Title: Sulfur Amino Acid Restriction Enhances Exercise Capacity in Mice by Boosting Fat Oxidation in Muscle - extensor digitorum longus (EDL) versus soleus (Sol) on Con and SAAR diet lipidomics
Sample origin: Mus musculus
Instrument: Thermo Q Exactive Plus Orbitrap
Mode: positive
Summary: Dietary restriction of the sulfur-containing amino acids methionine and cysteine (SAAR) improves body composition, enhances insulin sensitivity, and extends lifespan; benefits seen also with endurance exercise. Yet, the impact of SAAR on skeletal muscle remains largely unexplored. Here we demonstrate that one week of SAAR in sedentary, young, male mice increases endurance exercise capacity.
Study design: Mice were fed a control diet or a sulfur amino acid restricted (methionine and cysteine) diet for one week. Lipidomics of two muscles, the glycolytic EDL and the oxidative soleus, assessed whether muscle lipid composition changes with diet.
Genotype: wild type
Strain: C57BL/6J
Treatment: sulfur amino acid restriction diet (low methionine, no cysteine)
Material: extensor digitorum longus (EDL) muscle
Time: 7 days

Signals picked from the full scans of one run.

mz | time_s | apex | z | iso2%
280.263 | 555 | 2.5e5 | 1 | -
920.689 | 555 | 1.8e5 | 1 | -
302.245 | 555 | 6.7e4 | - | -
333.300 | 555 | 6.3e4 | - | -
469.361 | 555 | 6.0e4 | 2 | -
566.347 | 555 | 5.8e4 | - | -
514.301 | 555 | 2.4e4 | - | -
315.174 | 556 | 3.2e5 | 1 | -
769.547 | 556 | 2.8e5 | 2 | -
337.156 | 556 | 1.0e5 | - | -
389.268 | 556 | 6.8e4 | - | -
480.369 | 556 | 4.1e4 | - | -
519.043 | 556 | 4.0e4 | - | -
441.271 | 556 | 2.8e4 | - | -
532.385 | 556 | 2.5e4 | - | -
513.419 | 556 | 2.2e4 | - | -
770.735 | 558 | 6.6e4 | 1 | -
375.323 | 558 | 4.0e4 | - | -
504.368 | 558 | 3.4e4 | - | -
392.264 | 558 | 2.7e4 | - | -
876.662 | 559 | 2.2e5 | 1 | 16
300.290 | 559 | 1.3e5 | - | -
457.350 | 559 | 1.1e5 | - | -
299.200 | 559 | 6.9e4 | - | -
784.750 | 559 | 5.4e4 | - | -
796.751 | 559 | 4.7e4 | - | -
291.081 | 559 | 4.6e4 | - | -
508.458 | 559 | 4.0e4 | - | -
548.337 | 559 | 3.8e4 | - | -
534.473 | 559 | 3.5e4 | - | -
329.245 | 559 | 3.3e4 | - | -
807.573 | 559 | 3.3e4 | - | -
492.405 | 559 | 2.2e4 | - | -
642.515 | 561 | 6.3e4 | - | -
520.333 | 561 | 3.7e4 | - | -
480.426 | 561 | 3.0e4 | - | -
500.323 | 561 | 2.7e4 | - | -
404.243 | 561 | 2.6e4 | - | -
339.141 | 561 | 2.4e4 | - | -
762.672 | 562 | 2.3e5 | 1 | -
804.719 | 562 | 2.3e5 | 1 | 16
482.324 | 562 | 1.8e5 | 1 | -
425.287 | 562 | 1.1e5 | - | -
834.730 | 562 | 1.1e5 | 1 | -
673.588 | 562 | 7.5e4 | 1 | -
775.668 | 562 | 6.9e4 | - | -
435.368 | 562 | 6.4e4 | - | -
297.279 | 562 | 5.3e4 | - | -
734.641 | 562 | 4.5e4 | - | -
405.334 | 562 | 4.3e4 | - | -
385.295 | 562 | 4.0e4 | - | -
311.255 | 562 | 3.7e4 | - | -
542.427 | 562 | 2.5e4 | - | -
832.636 | 564 | 2.7e5 | 1 | 15
369.347 | 564 | 1.7e5 | 1 | -
403.305 | 564 | 1.5e5 | 1 | -
423.383 | 564 | 9.0e4 | - | -
456.452 | 564 | 5.6e4 | - | -
510.488 | 564 | 5.5e4 | - | -
468.452 | 564 | 3.3e4 | - | -
340.259 | 564 | 2.9e4 | - | -
482.457 | 564 | 2.8e4 | - | -
290.160 | 564 | 2.8e4 | - | -
590.391 | 564 | 2.4e4 | - | -
442.437 | 565 | 7.7e4 | - | -
253.252 | 565 | 7.6e4 | - | -
496.473 | 565 | 5.6e4 | - | -
646.380 | 565 | 3.1e4 | - | -
342.308 | 565 | 2.9e4 | - | -
518.369 | 567 | 1.4e5 | 1 | -
574.432 | 567 | 4.2e4 | - | -
434.327 | 567 | 3.9e4 | - | -
408.311 | 567 | 3.3e4 | - | -
412.189 | 567 | 3.0e4 | - | -
762.558 | 567 | 2.8e4 | - | -
534.328 | 567 | 2.7e4 | - | -
335.222 | 568 | 1.3e5 | - | -
598.489 | 568 | 8.6e4 | - | -
357.203 | 568 | 6.7e4 | - | -
283.205 | 568 | 5.2e4 | - | -
309.279 | 568 | 3.4e4 | - | -
285.221 | 570 | 2.5e5 | 1 | -
304.227 | 570 | 2.5e5 | 1 | -
309.182 | 570 | 2.0e5 | 1 | -
413.324 | 570 | 1.2e5 | - | -
690.979 | 570 | 1.0e5 | 1 | -
674.463 | 570 | 9.8e4 | 1 | -
287.200 | 570 | 7.1e4 | - | -
870.549 | 570 | 6.5e4 | 1 | -
654.332 | 570 | 5.6e4 | - | -
315.253 | 570 | 5.2e4 | - | -
688.984 | 570 | 4.7e4 | - | -
323.198 | 570 | 4.3e4 | - | -
486.306 | 570 | 2.3e4 | - | -
391.341 | 571 | 2.3e5 | 1 | -
490.447 | 571 | 9.4e4 | - | -
464.431 | 571 | 8.7e4 | - | -
637.306 | 571 | 6.3e4 | - | -
436.400 | 571 | 5.8e4 | - | -
478.447 | 571 | 5.3e4 | - | -
